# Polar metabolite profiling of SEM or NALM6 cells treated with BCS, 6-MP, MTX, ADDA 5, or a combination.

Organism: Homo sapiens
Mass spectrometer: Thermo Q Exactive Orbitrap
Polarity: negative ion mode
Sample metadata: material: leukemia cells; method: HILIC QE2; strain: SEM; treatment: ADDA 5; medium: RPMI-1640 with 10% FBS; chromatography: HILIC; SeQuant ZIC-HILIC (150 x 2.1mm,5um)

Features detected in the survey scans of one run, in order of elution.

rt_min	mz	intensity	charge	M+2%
11.78	417.052	1.8e5	-	-
11.78	485.059	1.3e5	1	-
11.78	134.048	1.3e5	-	-
11.80	409.099	8.8e5	-	-
11.80	572.123	3.3e5	-	-
11.80	460.051	2.5e5	-	-
11.80	284.990	1.3e5	-	-
11.80	87.009	2.0e6	-	-
11.80	267.036	9.5e5	-	-
11.80	441.050	8.7e5	1	4
11.80	443.013	7.6e5	1	5
11.80	409.043	4.5e5	1	-
11.80	99.009	4.3e5	-	-
11.80	290.099	2.9e5	-	-
11.80	285.025	2.3e5	-	-
11.80	405.047	2.3e5	-	-
11.80	383.064	2.1e5	-	-
11.80	318.094	2.1e5	-	-
11.80	312.008	1.9e5	-	-
11.80	397.062	1.7e5	-	-
11.80	546.987	1.7e5	1	-
11.80	193.036	1.7e5	-	-
11.83	279.036	2.8e5	-	-
11.83	364.071	1.6e5	-	-
11.83	98.025	1.6e5	-	-
11.83	580.956	1.6e5	-	-
11.83	673.073	1.5e5	-	-
11.85	165.034	4.7e5	-	-
11.85	165.097	2.6e5	-	-
11.85	439.021	1.9e5	-	-
11.85	191.038	1.7e5	-	-
11.85	328.980	1.5e5	-	-
11.85	737.997	1.3e5	-	-
11.87	336.057	7.8e5	-	-
11.87	303.999	5.0e5	-	-
11.88	304.996	2.0e6	1	8
11.88	263.021	1.1e6	-	-
11.88	201.052	1.1e6	-	-
11.88	242.031	6.7e5	-	-
11.88	245.011	6.4e5	1	13
11.88	345.058	6.0e5	1	-
11.88	233.011	5.3e5	-	-
11.88	340.982	4.6e5	1	-
11.88	262.025	2.6e5	-	-
11.88	161.027	2.6e5	-	-
11.88	321.008	2.6e5	-	-
11.88	320.995	2.5e5	1	-
11.88	410.991	2.1e5	-	-
11.88	651.076	2.1e5	1	-
11.88	232.015	2.0e5	-	-
11.88	165.052	1.8e5	-	-
11.88	338.966	1.8e5	-	-
11.88	364.089	1.5e5	-	-
11.88	173.027	1.4e5	-	-
11.88	121.042	1.3e5	-	-
11.88	230.964	1.3e5	-	-
11.88	114.986	1.3e5	-	-
11.90	290.948	8.7e5	-	-
11.90	235.027	4.2e5	-	-
11.90	300.914	3.7e5	-	-
11.90	611.147	1.6e5	1	-
11.90	244.015	1.3e5	-	-
11.92	322.971	1.4e6	1	4
11.92	418.959	5.9e5	1	-
11.93	96.960	1.8e6	-	-
11.93	128.969	1.2e6	1	15
11.93	305.063	5.2e5	-	-
11.93	132.996	5.1e5	-	-
11.93	278.015	4.5e5	-	-
11.93	154.948	4.3e5	-	-
11.93	296.026	3.8e5	-	-
11.93	229.083	2.7e5	-	-
11.93	301.068	2.6e5	-	-
11.93	617.955	2.3e5	1	-
11.93	204.980	2.3e5	-	-
11.93	277.018	1.8e5	-	-
11.93	141.032	1.4e5	-	-
11.93	308.072	1.3e5	-	-
11.95	617.154	3.9e5	-	-
11.95	364.052	1.3e6	1	4
11.95	299.916	4.7e5	1	-
11.95	221.939	4.5e5	-	-
11.95	200.954	4.3e5	-	-
11.95	202.942	3.2e5	-	-
11.95	149.955	3.0e5	-	-
11.95	304.012	2.5e5	1	-
11.95	200.966	2.2e5	-	-
11.95	151.052	1.7e5	-	-
11.95	132.000	1.6e5	-	-
11.95	324.057	1.5e5	-	-
11.95	270.992	1.4e5	-	-
11.95	291.949	1.3e5	-	-
11.98	133.016	1.0e6	-	-
11.98	226.933	4.6e5	-	-
11.98	292.067	4.4e5	1	-
11.98	219.063	3.9e5	-	-
11.98	588.076	2.7e5	1	-
11.98	263.052	2.6e5	-	-
11.98	273.006	1.9e5	-	-
11.98	376.894	1.7e5	-	-
11.98	215.057	1.7e5	-	-
12.00	110.971	3.7e5	-	-
12.03	96.960	2.0e6	-	-
12.03	88.966	1.7e5	-	-
12.03	289.001	1.5e5	-	-
12.03	155.036	1.4e5	-	-
12.05	210.973	2.5e5	-	-
12.05	288.950	2.1e5	-	-
12.05	309.046	2.0e5	-	-
12.05	261.073	1.3e5	-	-
12.08	473.069	2.1e5	1	-
12.08	203.021	1.5e5	-	-
12.08	481.083	1.3e5	-	-
12.08	307.030	1.3e5	-	-
12.10	361.052	1.3e5	-	-
12.10	601.128	2.0e5	1	-
12.10	248.078	1.3e5	-	-
12.12	418.030	1.4e5	-	-
12.13	231.051	1.4e5	-	-
12.15	423.023	4.4e5	-	-
12.15	594.927	2.7e5	1	18
12.15	304.982	2.4e5	-	-
12.15	492.932	1.9e5	-	-
12.15	320.062	4.9e5	1	-
12.17	611.114	6.7e5	1	-
12.18	235.010	8.1e5	-	-
12.18	443.026	2.4e5	1	-
12.18	252.463	2.0e5	-	-
12.20	505.932	3.4e5	-	-
12.20	392.904	2.9e5	1	14
12.20	231.015	2.4e5	-	-
12.20	506.928	2.1e5	-	-
12.20	98.956	1.7e5	-	-
12.20	111.021	1.5e5	-	-
12.23	251.962	6.9e5	-	-
12.23	186.005	6.6e5	1	-
12.23	194.928	4.9e5	-	-
12.23	142.016	4.1e5	-	-
12.23	442.017	3.1e5	-	-
12.23	316.031	1.9e5	-	-
12.23	272.041	1.6e5	-	-
12.25	504.930	1.6e6	-	-
12.25	362.084	1.2e6	1	-
12.25	402.995	3.8e5	1	-
12.25	198.005	2.0e6	1	-
12.25	460.052	4.2e5	1	-
12.25	174.042	2.5e5	-	-
12.25	440.049	2.0e5	-	-
12.25	709.082	1.6e5	1	-
12.28	125.026	7.8e5	-	-
12.28	216.910	3.6e5	-	-
12.28	333.047	1.7e5	-	-
12.30	124.018	1.7e6	1	-
12.30	216.015	1.6e6	1	-
12.30	123.010	1.1e6	1	-
12.30	103.004	3.3e5	-	-
12.30	290.968	2.3e5	-	-
12.30	438.033	1.4e5	-	-
12.30	177.005	1.4e5	-	-
12.30	415.956	1.3e5	-	-
12.32	365.036	3.0e5	-	-
12.32	318.047	2.2e5	-	-
12.33	305.063	3.4e5	1	-
12.33	197.977	1.4e5	-	-
12.35	244.046	4.8e5	1	-
12.40	163.026	2.0e6	-	-
12.40	220.047	1.2e5	-	-
12.42	361.052	2.2e5	1	-
12.43	87.009	6.5e5	-	-
12.43	604.071	2.0e5	1	-
12.45	338.989	3.6e5	-	-
12.45	289.068	2.9e5	1	-
12.45	310.988	2.7e5	-	-
12.48	360.069	4.0e5	1	-
12.50	106.997	1.2e6	-	-
12.50	482.980	1.4e5	-	-
12.52	395.083	1.3e5	-	-
12.53	477.100	4.9e5	1	-
12.53	277.056	1.4e5	-	-
12.55	481.977	1.2e6	-	-
12.55	503.946	3.9e5	1	-
12.55	219.015	2.1e5	-	-
12.57	251.470	4.3e5	2	-
12.58	382.063	8.3e5	-	-
12.58	421.063	4.1e5	1	-
12.58	449.058	2.8e5	1	-
12.58	201.041	2.3e5	-	-
12.60	344.977	2.5e5	-	-
12.60	151.995	7.7e5	-	-
12.60	274.057	3.3e5	1	-
12.60	136.042	1.6e5	-	-
12.60	402.012	1.4e5	-	-
12.62	380.052	2.0e5	-	-
12.62	359.026	1.7e5	-	-
12.63	138.987	1.9e6	-	-
12.63	169.993	1.6e6	-	-
12.63	136.034	1.1e6	-	-
12.63	75.009	1.0e6	-	-
12.63	424.054	9.7e5	1	20
12.63	381.048	8.4e5	-	-
